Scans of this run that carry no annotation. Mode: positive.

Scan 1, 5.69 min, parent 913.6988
184.0739	10
808.5803	94
812.6187	2
826.5957	100
855.5688	3

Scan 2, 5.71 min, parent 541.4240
123.1163	3
135.1210	10
159.0795	10
161.1267	5
259.2386	4
328.2025	8
369.3524	100
383.3346	8
383.3656	12
385.3426	3
407.3623	5
523.4268	7

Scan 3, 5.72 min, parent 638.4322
88.1126	16
223.0517	3
335.1767	5
369.3501	6
453.1250	6
509.1864	15
565.2493	14
603.4957	4
621.3106	96
638.4332	100

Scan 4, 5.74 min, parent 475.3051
251.0470	41
295.1956	5
307.1088	51
363.1727	100
370.3744	4
419.2340	52
475.2997	64

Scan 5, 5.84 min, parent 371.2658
118.9213	2
136.9297	3
162.9475	20
180.9565	10
184.0732	4
222.0225	3
240.0311	5
252.1548	3
264.2690	17
268.2624	4
294.2240	3
354.3740	16
362.2618	38
371.2663	100

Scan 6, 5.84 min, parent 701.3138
59.0579	4
184.0741	100
311.2498	8
369.3469	18
369.3614	11
370.3422	8
370.3675	4
379.2983	6
383.3319	29
385.3460	19
643.5037	6
666.5115	56
684.4613	9
684.4779	6

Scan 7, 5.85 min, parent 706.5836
124.9987	1
184.0736	25
185.0766	11
186.0779	9
187.0807	1
688.5742	1
703.5785	1
704.3271	1
706.5847	100

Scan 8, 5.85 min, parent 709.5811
369.3548	1
370.3525	1
383.3305	1
496.5028	2
502.4965	1
520.5121	1
526.5163	15
649.4623	1
650.5126	28
674.5211	1
692.5186	2
707.3673	1
709.5826	100

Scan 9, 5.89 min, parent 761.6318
184.0732	25
703.5753	100
761.6244	22

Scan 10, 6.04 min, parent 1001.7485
369.3524	1
370.3576	1
573.4886	1
574.4865	1
818.6081	2
912.6765	4
930.6860	13
948.6951	17
966.7075	9
983.7029	2
983.7457	2
984.6359	1
998.4944	1
1001.7402	100

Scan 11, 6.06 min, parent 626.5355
147.1169	4
233.2236	3
259.2431	3
261.2206	5
313.2718	11
335.2560	5
367.3348	4
369.3513	100
370.3563	3
385.3474	5
573.4859	31
591.4940	64
609.4584	6
609.4965	9

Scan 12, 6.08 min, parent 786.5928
184.0727	5
347.1876	3
365.1953	4
367.3358	13
369.3520	50
383.2069	4
385.3476	2
401.2078	4
715.5350	2
733.5432	6
751.5505	9
768.5677	2
769.5538	7
786.5917	100

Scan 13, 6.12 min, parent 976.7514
573.4813	15
607.4883	9
613.4833	8
629.4825	8
631.4929	16
659.4514	9
667.4597	11
823.6082	14
905.6853	63
923.6970	100
941.7040	50
958.7055	11
959.6605	9
959.7085	11

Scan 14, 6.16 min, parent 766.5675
184.0733	13
367.3360	2
369.3523	15
383.3288	3
397.3456	1
475.3052	1
573.4931	2
713.5400	3
713.5820	1
731.5181	2
731.5548	3
748.5573	1
749.5459	4
766.5724	100

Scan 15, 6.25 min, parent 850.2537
223.0628	3
266.9992	3
281.0512	7
297.0831	3
341.0181	8
355.0706	37
371.1009	30
429.0880	14
445.1204	18
503.1071	5
519.1397	3
577.1272	2
815.2133	15
850.2512	100

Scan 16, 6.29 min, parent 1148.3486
184.0728	8
720.5579	5
721.4731	3
721.5551	2
758.5667	100
759.5728	14
780.5514	64
781.5510	10
782.5667	11
783.5720	8
784.5796	2
1148.3379	67

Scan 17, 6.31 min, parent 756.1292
165.1611	6
184.0742	80
186.0736	12
189.1567	6
315.1934	4
317.2162	10
334.2221	8
335.2201	2
367.3355	18
369.3516	100
370.3616	35
703.5496	12
703.5686	15

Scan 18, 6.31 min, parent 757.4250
184.0739	100
317.2134	12
318.2149	11
335.2240	15
367.3390	28
369.3510	40
370.3508	66
371.1808	10
371.3564	17
478.3381	22
686.5687	14
697.5511	18
704.5591	24
722.5804	36

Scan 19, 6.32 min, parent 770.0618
184.0736	4
369.3529	4
579.5356	13
580.5384	100
581.5411	19
752.5487	6
758.5714	13
759.5742	11
770.0617	4

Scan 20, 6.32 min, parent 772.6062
315.1926	4
333.2075	9
351.2176	11
369.2304	4
369.3524	100
370.3542	7
371.3612	5
581.5411	8
582.5393	4
583.5502	10
719.5601	16
737.5722	11
755.5756	6
772.6050	74

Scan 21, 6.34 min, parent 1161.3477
184.0740	13
758.5651	98
759.5672	26
760.5795	9
780.5477	34
781.5538	15
782.5710	100
783.5767	20
784.5784	8
804.5551	17
805.5492	7
806.5504	11
806.5740	9
1161.3450	71

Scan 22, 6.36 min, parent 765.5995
579.5342	100
580.5383	92
748.5483	13

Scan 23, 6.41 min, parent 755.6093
184.0739	12
333.2059	6
334.2083	5
351.2175	8
352.2205	6
367.3371	11
368.3403	13
369.3524	79
370.3553	100
580.5419	5
684.5430	4
702.5526	18
720.5615	50
738.5789	5

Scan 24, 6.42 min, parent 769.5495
369.3521	4
370.3555	5
579.5328	12
580.5381	100
752.5521	10

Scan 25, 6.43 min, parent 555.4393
147.1183	3
161.1317	4
243.2137	2
285.2557	2
298.0828	5
369.3525	100
370.3575	15
395.3738	4
505.3778	5
520.5287	5

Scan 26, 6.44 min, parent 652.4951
147.1170	4
149.1304	3
161.1316	5
189.1681	3
233.2270	2
243.2076	4
249.1087	3
257.2307	3
259.2436	3
287.2721	3
369.3513	100
617.5140	11
635.5223	3
652.4940	78

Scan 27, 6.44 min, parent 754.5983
184.0726	2
315.1956	3
333.2054	7
351.2172	8
367.3353	14
369.3515	100
370.3548	2
579.5356	4
683.5350	2
701.5476	12
719.5593	27
737.5663	3
754.5888	59

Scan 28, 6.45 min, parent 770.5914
184.0730	4
331.1915	5
349.2025	9
367.2123	10
367.3362	6
369.3517	96
370.3556	6
579.5336	4
580.5350	6
581.5402	26
717.5449	10
735.5555	15
753.5602	9
770.5850	100

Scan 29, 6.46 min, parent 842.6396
184.0734	11
784.5850	100
842.6302	34

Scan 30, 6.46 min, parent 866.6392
184.0727	11
806.5663	3
808.5863	100
848.6558	11
866.6444	70

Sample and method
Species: Rattus norvegicus
Study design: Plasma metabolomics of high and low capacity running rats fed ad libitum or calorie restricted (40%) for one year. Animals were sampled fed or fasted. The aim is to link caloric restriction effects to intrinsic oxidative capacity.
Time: 52 weeks of diet
Genotype: high capacity runner
Feeding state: Fast
Material: plasma
Method: reversed phase LC-QTOF
Treatment: ad libitum feeding
Dataset: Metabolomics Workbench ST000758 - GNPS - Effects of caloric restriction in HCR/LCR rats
